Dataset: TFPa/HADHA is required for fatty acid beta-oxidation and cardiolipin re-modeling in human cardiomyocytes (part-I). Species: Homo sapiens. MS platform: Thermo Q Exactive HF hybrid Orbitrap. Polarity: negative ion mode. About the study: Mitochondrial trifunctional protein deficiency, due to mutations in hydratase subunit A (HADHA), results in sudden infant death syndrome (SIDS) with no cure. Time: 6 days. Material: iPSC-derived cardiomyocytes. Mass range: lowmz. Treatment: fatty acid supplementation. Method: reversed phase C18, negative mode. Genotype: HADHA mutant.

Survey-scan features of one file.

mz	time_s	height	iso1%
129.0545	304	1.1e5	-
212.1316	305	8.4e5	-
214.0803	305	5.9e5	-
116.9333	305	1.4e5	-
166.0320	305	1.1e5	-
804.5765	306	5.5e5	51
136.8905	306	4.8e5	-
159.9746	306	4.1e5	-
899.6034	306	4.1e5	62
696.4986	306	4.0e5	-
101.9325	306	3.5e5	-
156.9800	306	2.2e5	-
845.6033	306	1.9e5	-
135.8937	306	1.7e5	-
473.2825	306	1.7e5	-
822.5665	306	1.6e5	-
778.5683	306	1.5e5	-
818.5479	306	1.4e5	-
798.5634	306	1.3e5	-
133.0131	306	1.2e5	-
134.8938	306	9.2e5	-
367.2441	306	8.6e5	20
115.9195	306	7.0e5	-
394.2630	306	6.7e5	-
139.0059	306	5.0e5	-
489.3951	306	3.8e5	26
873.5878	306	3.5e5	74
796.5507	306	3.0e5	46
116.9273	306	2.6e5	-
114.9350	306	2.6e5	-
164.0456	307	2.2e5	-
331.2672	307	2.0e5	-
171.1017	307	1.7e5	-
801.5670	307	1.5e5	-
910.5807	307	1.2e5	-
122.0348	308	2.1e5	-
112.9844	308	1.7e5	-
202.9868	308	1.4e5	-
117.0446	308	1.3e5	-
395.2656	308	1.2e5	-
136.0505	308	1.2e5	-
734.5139	308	1.7e5	-
836.5826	309	6.5e5	55
208.3506	309	1.6e5	-
854.5925	310	8.8e5	48
344.1354	310	7.5e5	-
493.3589	310	3.3e5	-
830.5864	310	2.3e5	20
148.0506	310	1.7e5	-
107.0238	310	1.6e5	-
876.6148	310	1.6e5	-
582.5109	310	1.5e5	-
212.1334	310	6.1e5	-
211.2274	310	2.2e5	-
145.0508	310	1.6e5	-
133.0509	310	1.2e5	-
302.0886	311	2.7e5	-
212.9266	311	2.1e5	-
568.4943	311	1.2e5	-
294.1793	311	1.6e5	-
288.0307	311	1.3e5	-
171.0664	311	1.3e5	-
155.0704	311	1.2e5	-
212.1295	311	8.2e5	-
212.0217	311	4.5e5	-
672.4987	311	3.6e5	35
786.5663	311	2.5e5	48
114.9351	311	2.0e5	-
481.3308	311	1.2e5	-
369.1590	311	1.2e5	-
345.1381	312	1.9e5	-
393.2842	312	1.7e5	-
445.3536	312	1.6e5	-
508.3498	312	1.3e5	-
272.0962	312	1.3e5	-
804.5167	312	4.8e5	60
450.3151	312	3.0e5	-
381.3739	312	2.3e5	-
230.0487	312	2.2e5	-
255.0726	312	1.4e5	-
790.5019	313	2.1e5	-
156.9799	313	1.5e5	-
773.5551	313	4.8e5	-
822.4407	313	4.0e5	67
180.8842	313	1.7e5	-
722.1491	313	1.7e5	-
722.8542	313	1.4e5	-
1055.7904	313	1.3e5	-
907.5655	313	1.3e5	-
180.6284	314	7.6e5	-
180.6335	314	3.9e5	-
180.8792	314	3.3e5	-
785.5096	314	2.9e5	-
838.5992	314	1.9e5	52
212.1339	314	6.7e5	-
726.5263	315	2.5e5	-
715.5761	315	2.4e5	-
1054.7884	315	1.5e5	-
212.0173	315	8.6e5	-
211.2275	316	2.3e5	-
212.9267	316	2.2e5	-
567.5110	316	3.7e5	20
802.5604	316	1.5e5	-
584.5017	316	1.5e5	-
828.5768	317	8.1e5	48
581.5268	317	7.2e5	51
748.4506	317	5.2e5	-
748.4664	317	5.0e5	-
830.5335	317	3.3e5	-
325.1842	317	3.2e5	-
870.6146	317	2.2e5	-
389.2909	317	1.7e5	-
848.4544	317	5.2e5	47
802.5985	317	3.5e5	-
811.5264	317	3.1e5	-
748.1391	317	2.0e5	38
304.2447	317	2.0e5	-
763.5502	317	1.8e5	-
187.1323	318	8.7e5	-
187.3831	318	4.0e5	-
159.9746	318	2.7e5	-
748.9016	318	2.7e5	33
749.4536	318	2.6e5	-
187.3884	318	2.4e5	-
311.1688	318	2.2e5	-
933.5805	318	2.0e5	-
210.1445	318	1.7e5	-
831.5355	318	1.5e5	-
339.2000	318	1.4e5	-
780.5683	318	5.4e5	-
187.1377	318	4.9e5	-
577.4150	318	3.0e5	-
672.4981	318	3.0e5	-
212.0557	318	2.3e5	-
282.2520	318	1.9e5	-
803.6019	318	1.8e5	-
212.1317	319	7.9e5	-
874.5807	319	1.6e5	-
267.2330	319	1.6e5	-
212.0209	320	6.4e5	-
198.1442	320	2.1e5	-
718.5390	320	1.8e5	-
212.0149	321	5.3e5	-
144.0556	321	2.4e5	-
533.4220	321	2.3e5	-
115.0752	321	1.4e5	-
509.3772	321	1.3e5	-
828.6136	321	1.2e5	-
854.5927	321	3.4e5	62
894.6248	321	2.5e5	69
687.5453	321	2.5e5	-
826.5986	321	2.0e5	-
619.4619	321	1.4e5	-
584.5007	321	1.2e5	-
567.5110	322	5.8e5	34
900.5952	322	2.4e5	-
816.5598	322	1.8e5	-
815.6295	322	1.5e5	-
341.1278	322	1.4e5	-
211.2286	322	2.1e5	-
212.9250	322	1.8e5	-
795.5521	322	1.3e5	-
212.0933	323	2.8e5	-
215.0093	323	1.3e5	-
744.5555	323	5.3e5	-
714.5092	323	4.4e5	48
819.0333	323	2.2e5	31
728.5244	323	2.0e5	-
204.6480	323	9.0e5	14
710.5138	323	6.8e5	39
204.6542	323	4.7e5	-
204.8989	323	4.3e5	-
743.5329	323	2.6e5	-
760.5297	323	2.5e5	51
204.9050	323	2.3e5	-
181.1326	323	1.7e5	-
331.2673	323	1.6e5	-
230.0487	324	3.2e5	-
304.2470	324	2.2e5	-
777.5629	325	3.6e5	-
727.5388	325	3.1e5	-
212.0522	325	1.3e5	-
745.5584	325	3.2e5	-
672.4982	325	2.0e5	-
763.5485	326	1.5e5	-
208.3500	326	1.6e5	-
212.0486	326	1.2e5	-
769.5500	327	3.6e5	-
115.0752	327	1.3e5	-
828.6138	327	1.5e5	-
214.0805	328	5.5e5	-
304.2426	328	1.4e5	-
211.1521	328	1.9e5	-
770.5743	328	1.4e5	-
833.6021	328	1.3e5	-
212.1283	329	6.7e5	-
791.6297	329	1.9e5	-
149.1352	329	1.5e5	-
191.6352	329	1.4e5	-
628.5161	329	1.2e5	-
